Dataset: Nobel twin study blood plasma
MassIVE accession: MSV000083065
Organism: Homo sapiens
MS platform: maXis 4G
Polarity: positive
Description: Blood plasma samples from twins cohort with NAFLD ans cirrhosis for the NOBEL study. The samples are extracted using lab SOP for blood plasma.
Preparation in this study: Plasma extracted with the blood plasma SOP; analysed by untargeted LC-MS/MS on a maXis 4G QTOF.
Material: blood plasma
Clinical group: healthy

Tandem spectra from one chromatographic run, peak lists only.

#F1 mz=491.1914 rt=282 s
# mz	intensity
155.0155	84
165.0885	199
230.1337	91
249.0942	163
265.1055	1000
266.1073	120
307.0717	86
313.0918	109
315.1785	84
345.0588	342
346.0734	111
356.2017	109
473.1851	617
491.1950	224

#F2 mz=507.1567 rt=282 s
# mz	intensity
165.0918	254
181.0530	194
199.0591	219
203.0958	297
235.0822	269
265.1015	480
294.2786	180
301.0950	459
319.1108	173
333.0849	237
414.4984	166
491.1899	216
505.1397	251
507.1552	1000

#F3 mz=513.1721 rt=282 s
# mz	intensity
112.0432	104
119.0846	167
149.0656	107
195.9591	122
233.8614	124
242.9552	185
257.1941	137
301.0506	122
339.0903	137
366.0621	112
369.1431	155
498.5001	104
511.1669	193
513.1733	1000

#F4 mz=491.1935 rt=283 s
# mz	intensity
165.0878	213
169.0883	163
265.1032	1000
273.1429	125
281.1031	148
325.0697	206
345.0657	832
346.0689	203
363.0721	368
456.1754	188
471.1675	236
473.1841	604
474.1704	153
491.1981	311

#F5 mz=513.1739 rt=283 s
# mz	intensity
169.9677	71
197.9547	86
226.9578	79
250.1338	75
327.0865	81
345.0691	79
345.1539	73
386.0877	88
391.1395	86
406.1893	79
475.2256	77
498.2957	81
511.1537	256
513.1733	1000

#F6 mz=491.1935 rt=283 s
# mz	intensity
127.1136	388
249.1084	710
265.1031	979
266.1082	194
345.0644	1000
346.0712	188
348.0768	203
363.0738	603
456.1684	239
471.1694	233
473.1784	935
474.1929	263
489.1706	316
491.1910	615

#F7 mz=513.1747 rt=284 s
# mz	intensity
135.0369	169
265.0050	173
293.2282	147
299.2471	165
325.0747	202
325.9921	151
335.1707	177
337.0872	147
373.0746	198
399.3259	165
447.0968	202
456.1252	158
511.1571	941
513.1734	1000

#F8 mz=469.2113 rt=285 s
# mz	intensity
97.1011	108
109.1006	177
111.1157	281
112.1177	65
125.0949	41
127.1112	1000
128.1156	103
129.1264	48
143.1081	204
159.0903	42
266.0217	46
309.1057	59
323.0844	104

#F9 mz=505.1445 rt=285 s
# mz	intensity
175.9478	254
183.0696	234
201.0762	380
219.0966	390
255.2112	512
299.0818	293
317.0887	317
319.0962	249
322.1081	244
347.0471	244
362.9314	346
423.1768	307
435.1115	239
505.1443	1000

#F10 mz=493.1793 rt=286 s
# mz	intensity
165.0920	262
183.0713	325
192.9221	175
192.9503	458
210.9556	315
219.0931	252
220.9727	175
228.9700	336
249.1089	196
257.1048	234
357.0927	297
361.1189	178
477.2203	294
493.1794	1000

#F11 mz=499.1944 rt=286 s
# mz	intensity
124.0802	80
127.1130	91
198.9619	138
200.9673	91
261.1184	89
279.1319	140
287.1588	86
297.1331	86
303.9378	86
327.0717	82
328.0907	110
371.0772	79
497.1862	313
499.1936	1000

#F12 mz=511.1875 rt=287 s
# mz	intensity
228.9653	378
242.9515	446
296.9958	432
299.0883	419
325.0750	311
363.0216	554
381.0338	824
401.0865	507
449.0952	371
464.2033	324
473.4877	398
493.1955	317
508.1407	344
509.1653	1000

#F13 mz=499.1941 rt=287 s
# mz	intensity
127.1115	106
133.0883	87
198.9670	257
242.9564	152
248.9467	70
275.1169	94
327.0821	98
348.2395	75
371.0716	239
421.1649	72
435.0927	79
450.2028	103
497.1777	620
499.1972	1000

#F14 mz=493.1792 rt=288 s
# mz	intensity
112.0755	213
174.9390	181
183.0678	216
192.9482	543
201.0813	399
203.0937	247
229.0880	448
301.0982	276
314.1765	727
357.0761	210
381.0500	175
409.1939	216
491.1621	672
493.1763	1000

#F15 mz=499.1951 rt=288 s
# mz	intensity
162.0869	133
184.0746	127
198.9680	433
242.9546	316
264.9333	149
284.0247	158
316.0854	164
327.0905	127
348.1582	173
371.0789	319
430.0587	142
435.0909	127
497.1788	536
499.2020	1000

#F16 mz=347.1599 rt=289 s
# mz	intensity
110.0564	232
115.0406	498
160.0648	223
170.0800	451
215.0982	240
215.1244	352
216.1058	520
225.1115	309
231.1166	644
233.1223	438
269.1254	532
305.1508	562
328.2532	236
329.1477	1000

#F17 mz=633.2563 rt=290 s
# mz	intensity
184.0703	281
189.1026	174
255.0898	207
283.1085	330
284.1243	207
299.1360	430
300.1038	196
301.1230	289
346.1434	211
368.2856	185
379.0441	163
561.3473	382
630.3870	189
633.2583	1000

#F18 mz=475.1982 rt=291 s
# mz	intensity
111.1229	149
127.1126	333
167.1018	138
221.1098	215
223.8240	154
249.1111	1000
251.1268	154
329.0615	391
331.0856	311
347.0836	532
413.2871	151
457.1933	708
458.1825	171
475.2041	521

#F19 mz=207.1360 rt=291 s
# mz	intensity
84.9611	88
95.0473	164
120.0887	106
127.0215	106
128.0959	120
134.9671	114
137.9542	111
151.0750	138
163.1079	109
164.0728	111
164.1157	111
165.0709	129
188.9284	123
207.1358	1000

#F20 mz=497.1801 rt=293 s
# mz	intensity
153.0522	227
163.1494	190
198.9608	477
242.9557	495
274.9168	176
275.1180	250
304.1299	181
325.0671	356
425.0804	231
441.1904	194
445.0235	199
481.1615	213
495.1743	463
497.1797	1000

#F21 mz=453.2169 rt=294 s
# mz	intensity
109.1023	104
110.0983	42
111.1155	63
127.1128	1000
128.1156	108
247.0090	46
371.1794	41

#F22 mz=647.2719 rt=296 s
# mz	intensity
115.0751	235
135.0916	255
229.1324	284
237.0948	250
238.1084	304
314.1260	270
325.1171	284
326.1188	323
327.1330	255
331.1306	299
344.8247	240
380.7583	235
514.2115	319
647.2729	1000

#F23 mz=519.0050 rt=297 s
# mz	intensity
126.0207	397
208.0650	274
227.1442	278
337.2516	365
340.9578	218
462.2695	1000
463.2751	464
464.2740	254
465.2706	234
480.2923	325
498.2852	417
498.4872	433
499.0044	262
507.5089	409

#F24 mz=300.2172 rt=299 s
# mz	intensity
85.0265	180
119.0909	104
125.1341	106
128.0724	162
144.1037	125
146.9950	136
154.0605	129
185.1329	102
187.1601	118
188.0927	400
189.0988	129
191.9848	127
192.0118	113
300.2197	1000

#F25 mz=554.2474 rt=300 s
# mz	intensity
104.1080	131
211.9463	131
271.2059	173
323.9773	139
350.9586	145
362.2345	179
443.1468	273
463.1476	145
500.2188	372
500.4980	145
501.2154	179
527.9908	131
531.0102	131
554.2477	1000

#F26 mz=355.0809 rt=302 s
# mz	intensity
101.9292	100
109.1003	136
123.0639	103
123.1005	97
125.0828	121
153.0880	136
195.9776	115
227.1453	100
253.1908	100
311.0900	203
314.1077	174
338.7792	112
342.1046	124
355.0795	1000

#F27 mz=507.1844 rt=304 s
# mz	intensity
132.0800	158
136.9202	239
154.9375	203
165.0896	139
177.9506	216
265.0882	135
343.1397	135
345.1807	165
363.9154	145
425.1539	152
443.1381	1000
445.1309	139
447.2093	135
485.0875	168

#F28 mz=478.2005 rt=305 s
# mz	intensity
127.0374	164
148.0768	160
167.1045	145
183.9806	168
239.2491	145
266.1724	316
286.0703	172
299.1439	156
346.0804	152
366.0097	180
402.3035	199
450.1990	355
475.3157	211
478.1973	1000

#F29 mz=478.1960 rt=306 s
# mz	intensity
147.1116	134
153.0705	128
182.8735	177
271.2477	128
286.0729	164
295.2159	134
305.1318	144
330.0401	171
345.1643	164
364.0727	138
382.9179	144
401.9802	134
450.1987	151
478.1971	1000

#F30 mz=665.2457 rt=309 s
# mz	intensity
187.0853	104
188.0706	299
189.1015	128
205.0978	265
214.0745	154
232.0782	171
233.0913	463
315.0982	318
315.1357	1000
333.1062	850
334.1044	187
341.1169	121
443.1535	112
529.1977	178

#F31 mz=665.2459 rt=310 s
# mz	intensity
136.0741	215
172.0775	196
188.0721	301
205.0952	411
232.0849	256
233.0853	434
291.0991	266
315.0979	1000
315.1375	275
316.1369	332
333.1121	893
443.1463	617
511.1953	323
529.2069	228

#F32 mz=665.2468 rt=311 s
# mz	intensity
129.1038	325
155.0825	379
162.0534	233
162.0831	320
163.0847	262
187.0820	388
202.8490	233
214.8833	233
315.0946	1000
315.1366	505
333.1044	942
576.2753	301
587.2241	257
650.2103	248

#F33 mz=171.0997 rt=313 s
# mz	intensity
84.9605	76
88.9313	61
109.0601	85
109.1018	91
110.9542	105
110.9822	102
115.9610	88
127.1126	105
131.9293	82
132.0418	205
149.9388	164
153.0561	135
153.9570	64
171.0993	1000

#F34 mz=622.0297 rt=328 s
# mz	intensity
245.9369	55
289.9421	42
321.2603	51
339.2693	130
393.9734	41
402.3027	40
414.3034	129
432.2685	41
432.3145	502
433.3146	44
450.3226	260
477.9864	43
540.0032	79
622.0315	1000

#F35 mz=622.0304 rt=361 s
# mz	intensity
110.0704	53
165.9473	33
227.9255	34
229.9267	62
245.9357	105
250.9253	34
269.9385	46
288.9302	37
477.9914	90
497.9963	40
540.0045	96
541.0037	41
558.0160	37
622.0280	1000

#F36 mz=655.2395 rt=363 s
# mz	intensity
136.0767	174
264.1762	170
278.1417	174
300.1096	182
307.1089	189
357.1062	347
405.1547	201
449.0977	166
449.1535	162
451.1498	1000
478.2795	189
543.0626	166
603.6072	239
655.2347	633

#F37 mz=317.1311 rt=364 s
# mz	intensity
101.0209	198
136.0740	224
145.0484	140
146.0587	145
189.0820	142
189.1089	154
238.1320	169
239.1144	183
271.1036	183
271.1480	183
288.1450	145
289.1468	142
299.1420	1000
300.1401	206

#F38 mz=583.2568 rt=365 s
# mz	intensity
104.1093	62
170.1030	58
184.0757	75
209.1087	123
212.1353	54
237.1105	66
253.1374	58
289.1305	53
297.1247	845
298.1253	116
450.1979	58
566.2271	59
581.1890	67
583.2599	1000

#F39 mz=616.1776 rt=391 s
# mz	intensity
81.0718	28
181.1008	34
203.0648	30
483.1331	55
484.1299	63
496.1436	56
497.1374	135
498.1465	366
499.1480	155
557.1647	367
558.1644	153
559.1717	34
614.1844	69
616.1797	1000

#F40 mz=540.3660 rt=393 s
# mz	intensity
95.0095	171
104.1057	241
184.0715	490
229.9234	210
267.2076	202
304.1433	191
320.1154	222
395.2223	253
498.4903	743
501.2013	187
504.3171	183
507.4971	541
508.5145	160
540.3704	1000

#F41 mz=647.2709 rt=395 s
# mz	intensity
148.0728	84
172.9011	79
190.0838	123
211.0891	84
243.1115	76
271.1467	133
284.1167	78
299.1393	1000
300.1379	133
315.1089	79
327.1279	123
413.1682	149
642.2496	82
647.2632	465

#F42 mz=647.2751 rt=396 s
# mz	intensity
80.9503	125
82.9458	144
99.0821	164
159.0769	161
159.1073	177
173.0578	131
185.0669	131
196.1175	141
292.1116	167
299.1369	1000
542.1779	128
555.0292	134
575.1447	151
647.2817	387

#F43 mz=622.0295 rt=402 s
# mz	intensity
161.1353	46
255.2123	226
273.2180	96
290.9245	40
352.0207	22
393.9693	22
429.2986	53
447.3234	28
449.2567	102
477.9886	35
540.0021	75
540.9949	22
558.0189	25
622.0299	1000

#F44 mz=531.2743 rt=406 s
# mz	intensity
118.0857	50
119.0855	1000
120.0897	114
133.0646	135
263.1272	92
531.2761	87

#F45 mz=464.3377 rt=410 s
# mz	intensity
86.0950	46
90.0541	61
124.9998	55
184.0733	1000
428.3141	181
429.3296	55

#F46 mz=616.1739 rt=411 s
# mz	intensity
274.9285	137
496.1501	127
498.1542	650
499.1621	327
513.1424	140
515.1212	120
526.1536	167
528.1625	147
557.1695	498
558.1610	122
573.1522	157
588.1642	152
614.1580	705
616.1744	1000

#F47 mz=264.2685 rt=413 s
# mz	intensity
87.0459	43
98.9876	57
137.0568	63
184.2113	59
190.9815	56
196.2003	50
216.9980	81
264.2712	1000

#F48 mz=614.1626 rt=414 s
# mz	intensity
485.1436	316
497.1475	597
498.1491	1000
499.1697	304
527.1623	357
528.1621	631
554.1484	298
557.1705	801
558.1671	345
572.1383	573
573.1573	562
586.1550	374
587.1625	327
614.1696	708

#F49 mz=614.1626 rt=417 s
# mz	intensity
263.0943	188
281.1258	176
285.2419	203
435.3080	176
483.1238	191
498.1429	465
499.1464	309
513.1348	281
528.1624	402
557.1553	508
558.1604	254
572.1659	223
573.1658	227
614.1636	1000

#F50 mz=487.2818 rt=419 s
# mz	intensity
86.0946	198
104.1063	862
146.9803	137
184.0742	123
212.0524	53
213.1122	55
240.1064	57
285.2481	133
286.2485	57
431.2180	1000
432.2209	78
449.0502	54
484.3641	53
487.2812	850

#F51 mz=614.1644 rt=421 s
# mz	intensity
255.1300	187
430.0901	179
483.1305	218
485.1482	245
486.1298	175
497.1477	292
498.1423	1000
499.1564	284
527.1516	307
528.1700	257
529.1542	171
557.1669	623
572.1398	362
612.1664	311

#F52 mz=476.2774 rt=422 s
# mz	intensity
80.9491	306
184.0674	269
262.2282	200
305.2747	231
335.2660	1000
336.2621	703
403.7915	213
431.2370	309
437.2706	288
449.2617	425
458.2642	206
462.2966	209
467.2590	194
476.2747	984

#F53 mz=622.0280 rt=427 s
# mz	intensity
184.0732	59
185.9505	77
205.9242	59
241.9444	52
265.9444	50
267.9433	67
274.9349	66
311.9467	51
331.9503	50
475.9878	67
540.0052	173
558.0217	52
573.7150	51
622.0303	1000

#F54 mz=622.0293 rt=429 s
# mz	intensity
184.0690	39
210.9186	50
245.9383	104
247.9350	61
252.9299	43
287.9471	38
290.9257	45
292.9201	42
413.9858	61
455.9875	45
477.9843	59
540.0131	109
564.3085	46
622.0301	1000

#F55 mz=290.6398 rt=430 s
# mz	intensity
86.0975	510
93.0711	304
104.1068	435
125.0004	323
136.9324	820
154.9965	292
162.9475	528
184.0753	1000
210.9767	379
240.1093	336
261.1112	292
261.1504	292
270.9992	298
283.1429	304

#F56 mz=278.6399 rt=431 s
# mz	intensity
104.1052	463
118.9195	829
133.0686	732
133.1042	792
136.0309	585
137.0060	488
162.9510	488
184.0717	780
185.0715	488
240.0889	1000
258.1553	646
259.1297	463
259.1679	500
277.1043	476

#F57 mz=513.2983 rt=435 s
# mz	intensity
104.1085	1000
109.1043	80
146.9821	239
180.9540	77
184.0736	386
311.2576	299
312.2610	99
429.1711	76
447.1857	71
457.2381	774
458.2329	141
466.3431	133
476.3065	83
513.3020	567

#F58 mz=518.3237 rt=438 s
# mz	intensity
86.0949	108
104.1066	812
124.9981	288
139.0040	69
146.9838	184
150.0956	70
184.0755	1000
349.0568	65
457.2328	461
458.2363	90
465.8527	66
507.4997	122
516.3036	667
518.3292	676

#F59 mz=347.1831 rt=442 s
# mz	intensity
81.0528	41
104.1087	30
109.1004	35
143.0897	32
184.0712	45
190.0797	38
211.2031	29
214.1044	35
234.1233	41
280.1535	96
291.1228	49
315.1700	31
327.2768	31
347.1844	1000

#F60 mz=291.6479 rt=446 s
# mz	intensity
86.0954	259
104.1086	219
118.9188	142
124.9985	299
180.9573	75
184.0732	431
203.1084	126
216.9785	89
217.1244	79
233.1536	273
240.1000	617
249.1865	1000
250.1873	89
283.1385	100
